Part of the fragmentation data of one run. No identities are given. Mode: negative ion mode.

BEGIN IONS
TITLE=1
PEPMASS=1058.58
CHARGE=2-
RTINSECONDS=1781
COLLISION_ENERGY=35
799.82 125
932.33 116
937.00 221
937.74 125
985.44 479
986.07 185
994.01 309
994.74 999
1029.35 177
1038.11 162
1038.72 88
1041.39 213
1042.29 227
1515.75 157
1516.72 217
1971.08 138
1972.00 274
1972.89 161
END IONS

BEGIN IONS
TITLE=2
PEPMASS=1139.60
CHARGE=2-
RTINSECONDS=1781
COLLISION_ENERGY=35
1050.20 40
1058.74 999
1079.80 114
1085.73 43
1094.60 608
1095.23 297
1100.95 47
1109.95 87
1121.99 36
1985.28 52
END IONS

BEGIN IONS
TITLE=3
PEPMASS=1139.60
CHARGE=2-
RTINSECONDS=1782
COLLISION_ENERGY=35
1049.99 90
1058.66 999
1071.11 51
1079.61 58
1094.64 899
1100.58 38
1109.66 76
1121.46 34
1971.97 44
END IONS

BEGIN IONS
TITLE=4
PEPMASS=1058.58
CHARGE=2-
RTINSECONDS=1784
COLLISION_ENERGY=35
799.75 158
923.62 95
932.25 93
936.57 96
937.33 193
985.37 541
994.39 999
1028.88 114
1029.60 92
1037.50 131
1038.11 105
1041.42 265
1042.18 103
1515.76 233
1516.80 164
1971.01 195
1971.99 195
1994.93 259
END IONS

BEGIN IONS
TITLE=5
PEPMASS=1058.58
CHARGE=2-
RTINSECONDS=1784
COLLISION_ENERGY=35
566.28 100
791.02 128
799.57 260
932.25 165
936.83 705
985.32 812
994.08 999
994.73 300
1028.09 116
1029.20 290
1037.59 291
1040.96 132
1041.57 469
1515.76 351
1516.82 190
1874.04 118
1970.97 473
1971.91 202
END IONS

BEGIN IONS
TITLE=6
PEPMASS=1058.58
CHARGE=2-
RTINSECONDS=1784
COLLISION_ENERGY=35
583.36 77
584.31 76
799.77 99
923.75 96
937.01 174
937.73 154
985.52 498
986.20 181
994.64 999
1028.78 146
1029.84 158
1038.22 187
1041.42 216
1042.18 286
1515.74 98
1516.79 218
1971.91 230
1973.01 135
END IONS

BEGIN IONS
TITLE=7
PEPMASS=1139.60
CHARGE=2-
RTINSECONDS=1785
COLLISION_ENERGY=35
1050.14 35
1058.56 860
1059.18 488
1079.76 178
1086.03 67
1094.61 999
1095.25 460
1100.91 75
1109.46 48
1110.25 48
END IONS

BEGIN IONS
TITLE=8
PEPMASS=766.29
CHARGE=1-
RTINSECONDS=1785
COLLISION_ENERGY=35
488.50 57
489.30 105
561.36 74
587.37 59
604.32 999
646.48 39
651.17 43
676.44 380
706.50 38
730.15 38
748.14 76
END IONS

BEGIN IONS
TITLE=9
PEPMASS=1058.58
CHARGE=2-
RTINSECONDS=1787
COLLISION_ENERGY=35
583.36 84
799.66 78
932.15 89
936.99 297
937.72 123
985.46 327
986.28 223
994.67 999
1028.76 156
1037.86 136
1038.65 98
1041.42 113
1042.08 195
1515.85 101
1516.76 202
1970.86 95
1971.99 217
1973.05 143
END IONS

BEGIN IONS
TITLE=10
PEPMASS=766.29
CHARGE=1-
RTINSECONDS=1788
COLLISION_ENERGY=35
488.12 30
489.30 93
561.39 71
587.32 45
604.29 999
651.33 61
676.37 269
706.31 31
747.82 32
748.50 58
END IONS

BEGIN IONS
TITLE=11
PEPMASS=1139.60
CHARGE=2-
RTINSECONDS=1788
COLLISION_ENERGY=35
1050.14 35
1058.77 999
1079.80 159
1086.33 59
1094.54 718
1095.21 403
1109.78 71
1113.04 30
1901.85 59
END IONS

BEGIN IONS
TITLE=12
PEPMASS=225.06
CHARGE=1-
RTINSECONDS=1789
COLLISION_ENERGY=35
179.03 999
205.04 76
206.93 97
END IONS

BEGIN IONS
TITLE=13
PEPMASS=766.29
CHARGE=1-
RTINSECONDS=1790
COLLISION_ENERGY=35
489.30 100
561.38 103
587.17 56
604.28 999
658.37 35
676.39 409
748.20 87
END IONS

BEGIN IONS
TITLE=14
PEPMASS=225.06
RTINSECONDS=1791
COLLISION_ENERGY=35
178.96 999
181.14 36
206.99 90
END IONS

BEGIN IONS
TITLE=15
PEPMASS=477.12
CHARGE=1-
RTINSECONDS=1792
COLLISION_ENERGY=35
305.04 58
431.01 999
441.18 58
458.96 45
END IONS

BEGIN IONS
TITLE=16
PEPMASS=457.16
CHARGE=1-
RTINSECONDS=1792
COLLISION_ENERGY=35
369.23 184
411.17 999
END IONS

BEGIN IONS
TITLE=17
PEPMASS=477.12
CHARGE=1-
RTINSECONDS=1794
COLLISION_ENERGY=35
305.14 49
314.19 43
431.08 999
441.35 32
459.06 40
END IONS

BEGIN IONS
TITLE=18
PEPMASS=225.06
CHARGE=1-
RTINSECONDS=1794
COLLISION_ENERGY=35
179.02 999
181.10 41
204.82 56
207.05 92
END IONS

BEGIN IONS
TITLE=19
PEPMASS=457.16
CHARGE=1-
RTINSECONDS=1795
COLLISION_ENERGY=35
369.26 252
411.11 999
END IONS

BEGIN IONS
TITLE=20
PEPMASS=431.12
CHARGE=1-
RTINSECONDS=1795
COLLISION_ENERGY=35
165.06 105
178.92 120
201.10 66
207.01 54
232.96 85
239.16 48
251.08 737
262.46 72
301.08 44
305.15 999
341.56 82
385.23 76
386.38 104
387.16 45
401.32 283
411.20 65
413.18 330
414.09 46
END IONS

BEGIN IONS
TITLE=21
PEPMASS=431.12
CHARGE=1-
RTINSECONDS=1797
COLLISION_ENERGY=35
160.99 64
174.18 81
179.09 189
207.07 52
251.14 575
269.17 45
277.13 63
295.18 44
305.23 999
365.05 45
385.13 72
386.27 65
387.37 98
395.37 36
401.16 301
409.98 108
412.30 35
413.23 321
END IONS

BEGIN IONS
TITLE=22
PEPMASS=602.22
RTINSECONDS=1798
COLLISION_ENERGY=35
470.35 57
487.29 348
566.17 82
583.69 84
584.31 999
END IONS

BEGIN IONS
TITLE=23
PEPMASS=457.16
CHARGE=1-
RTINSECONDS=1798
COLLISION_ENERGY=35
369.14 139
411.16 999
END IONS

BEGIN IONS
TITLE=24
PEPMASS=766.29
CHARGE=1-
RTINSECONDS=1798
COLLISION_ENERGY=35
461.23 56
489.34 84
490.31 141
562.32 65
587.44 94
604.31 498
605.40 999
646.54 63
647.43 138
651.17 101
676.49 160
677.41 205
707.44 78
722.24 55
731.04 67
744.91 68
748.70 144
749.35 190
END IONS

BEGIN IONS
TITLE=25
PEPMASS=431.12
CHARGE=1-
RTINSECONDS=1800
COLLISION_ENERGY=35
161.05 173
178.75 51
207.14 157
233.08 102
251.05 394
283.33 43
299.23 40
305.12 999
322.98 48
341.04 70
369.35 51
386.26 80
387.09 143
395.20 38
397.14 47
400.21 80
401.08 324
413.27 526
END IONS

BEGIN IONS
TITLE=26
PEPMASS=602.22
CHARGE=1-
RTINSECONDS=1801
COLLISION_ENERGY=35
470.35 44
487.29 297
566.18 40
567.21 66
584.31 999
END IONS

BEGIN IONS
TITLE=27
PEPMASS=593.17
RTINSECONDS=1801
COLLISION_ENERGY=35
178.74 32
257.29 62
293.04 32
430.91 62
467.21 54
518.80 37
548.17 35
549.44 999
554.22 48
557.20 97
563.26 167
575.19 108
583.84 30
END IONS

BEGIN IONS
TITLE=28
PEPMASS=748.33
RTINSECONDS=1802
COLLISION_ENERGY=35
452.61 30
469.93 47
470.59 60
471.39 68
543.54 65
568.24 102
569.71 53
586.35 999
628.61 46
633.45 91
658.45 620
712.59 76
730.42 130
733.03 52
END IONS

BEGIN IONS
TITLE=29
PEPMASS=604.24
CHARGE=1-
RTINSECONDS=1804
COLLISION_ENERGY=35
374.12 64
471.47 60
472.30 91
488.21 352
489.28 999
559.71 31
560.39 43
569.32 47
570.23 40
585.20 170
586.25 113
587.35 151
END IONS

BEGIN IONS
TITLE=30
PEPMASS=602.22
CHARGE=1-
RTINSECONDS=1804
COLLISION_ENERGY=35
470.24 38
487.24 361
565.99 56
567.16 46
584.19 999
END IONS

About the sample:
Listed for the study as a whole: food metagenome, blank sample
Instrument: LTQ-FT (Thermo Fisher Scientific)
Sample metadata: organism: food metagenome; food: Bread
Project: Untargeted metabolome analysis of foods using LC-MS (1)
